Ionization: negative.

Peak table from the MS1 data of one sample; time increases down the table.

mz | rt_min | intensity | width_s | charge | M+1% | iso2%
262.809 | 10.24 | 2.6e1 | 10 | - | - | -
220.819 | 10.24 | 2.4e1 | 5 | - | - | -
300.775 | 10.24 | 2.3e1 | 14 | - | - | -
401.802 | 10.24 | 1.6e1 | 6 | - | - | -
166.882 | 10.25 | 2.1e1 | 5 | - | - | -
174.891 | 10.25 | 1.9e1 | 6 | - | - | -
566.691 | 10.25 | 1.5e1 | 11 | - | - | -
297.793 | 10.25 | 1.1e1 | 9 | - | - | -
114.932 | 10.25 | 9.1e0 | 26 | - | - | -
340.846 | 10.27 | 2.8e1 | 22 | - | - | -
531.703 | 10.27 | 1.9e1 | 10 | - | - | -
237.865 | 10.27 | 1.6e1 | 7 | - | - | -
478.722 | 10.27 | 1.1e1 | 12 | - | - | -
496.718 | 10.29 | 1.9e1 | 14 | - | - | -
104.924 | 10.29 | 1.0e1 | 30 | - | - | -
188.878 | 10.31 | 1.8e1 | 9 | - | - | -
316.849 | 10.31 | 1.6e1 | 10 | - | - | -
118.924 | 10.31 | 1.3e1 | 11 | - | - | -
342.848 | 10.32 | 2.9e1 | 11 | - | - | -
142.892 | 10.32 | 1.9e1 | 14 | - | - | -
102.965 | 10.32 | 1.3e1 | 9 | - | - | -
342.837 | 10.34 | 2.5e1 | 11 | - | - | -
298.786 | 10.34 | 1.9e1 | 9 | - | - | -
249.141 | 10.34 | 1.1e1 | 8 | - | - | -
101.923 | 10.34 | 6.1e0 | 14 | - | - | -
344.851 | 10.36 | 2.5e1 | 5 | - | - | -
166.884 | 10.36 | 1.6e1 | 8 | - | - | -
236.863 | 10.36 | 1.5e1 | 11 | - | - | -
559.639 | 10.36 | 1.0e1 | 7 | - | - | -
416.755 | 10.36 | 9.1e0 | 11 | - | - | -
529.690 | 10.37 | 2.7e1 | 12 | - | - | -
136.892 | 10.37 | 1.0e1 | 11 | - | - | -
358.704 | 10.37 | 6.1e0 | 7 | - | - | -
248.853 | 10.39 | 1.6e1 | 8 | - | - | -
413.743 | 10.39 | 1.2e1 | 11 | - | - | -
596.663 | 10.39 | 1.1e1 | 11 | - | - | -
189.878 | 10.39 | 1.1e1 | 12 | - | - | -
174.860 | 10.41 | 2.7e1 | 16 | - | - | -
143.893 | 10.42 | 2.7e1 | 57 | - | - | -
204.878 | 10.44 | 1.8e1 | 11 | - | - | -
